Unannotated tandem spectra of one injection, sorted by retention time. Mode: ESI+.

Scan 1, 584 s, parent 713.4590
     peak_mz          int
    158.0845           63
    177.1307           50
    323.2810          170
    339.2761          111
    341.2910          174
    414.3094          305
    415.3112          105
    416.3245          513
    417.3280          122
    713.4583          999

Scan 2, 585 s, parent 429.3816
     peak_mz          int
    149.1003          111
    163.1160          155
    165.0950          999
    166.0988          134
    175.1151           91
    177.0952          201
    191.1116          149
    205.1264          181
    219.1434          108
    429.3819          117

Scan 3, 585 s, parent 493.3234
     peak_mz          int
    155.0715           11
    187.0404          114
    188.0459           13
    205.0522            7
    381.1946           11
    453.3458           56
    454.3490            9
    472.3660            8
    490.3484           19
    493.3229          999

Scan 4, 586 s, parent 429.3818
     peak_mz          int
    135.1221           62
    149.1002          122
    163.1151          169
    165.0946          999
    166.0999          130
    177.0958          144
    191.1113          157
    205.1276          148
    219.1430           84
    429.3793          101

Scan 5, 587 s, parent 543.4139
     peak_mz          int
    270.2812           31
    429.3424           89
    499.2881           42
    506.5125           30
    524.5124           83
    525.5182           75
    540.3610           39
    540.5535           29
    541.3573           27
    543.4122          999

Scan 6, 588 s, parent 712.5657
     peak_mz          int
    158.0848           99
    215.1840          127
    229.1640           80
    321.2648          154
    339.2758          371
    340.2788           99
    414.3092          999
    415.3127          322
    454.3016           87
    710.5497          101

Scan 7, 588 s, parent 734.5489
     peak_mz          int
    310.3335           11
    454.3027           40
    455.3015           18
    476.2845           17
    659.5166           23
    660.5181            9
    716.5364           14
    717.5372           12
    732.5267           18
    734.5471          999

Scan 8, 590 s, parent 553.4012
     peak_mz          int
    263.2044           55
    313.1875          999
    314.1903          206
    315.1869           51
    553.4009          433

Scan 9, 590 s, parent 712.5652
     peak_mz          int
    158.0852           69
    201.1687           76
    215.1842          108
    321.2660          125
    339.2761          264
    340.2772           79
    414.3090          999
    415.3130          276
    454.3037          112
    710.5472          127

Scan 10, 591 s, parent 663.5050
     peak_mz          int
    128.0361           26
    334.2421           17
    421.2773          141
    422.2796           24
    435.2915           12
    576.4730          133
    577.4769           38
    645.4946           52
    646.4996           18
    663.5056          999

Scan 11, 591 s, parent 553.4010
     peak_mz          int
    263.2038           52
    313.1872          999
    314.1906          214
    315.1863           50
    553.4008          460

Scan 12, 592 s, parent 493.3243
     peak_mz          int
    155.0684           10
    187.0406          187
    188.0447           17
    308.8197            8
    381.1976            9
    453.3393           50
    454.3439           29
    490.3504           14
    491.3485           11
    493.3234          999

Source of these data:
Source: Homo sapiens
Acquired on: maXis
Preparation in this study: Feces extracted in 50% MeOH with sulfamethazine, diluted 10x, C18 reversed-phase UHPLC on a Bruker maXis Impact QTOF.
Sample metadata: extract: 50% methanol; material: feces; method: C18 RP-UHPLC, Bruker maXis Impact; treatment: with buffer; clinical group: HIV infection with opioid and methamphetamine addiction
Study: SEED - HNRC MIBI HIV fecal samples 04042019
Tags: CMI, SEED, HIV, fecal, Human
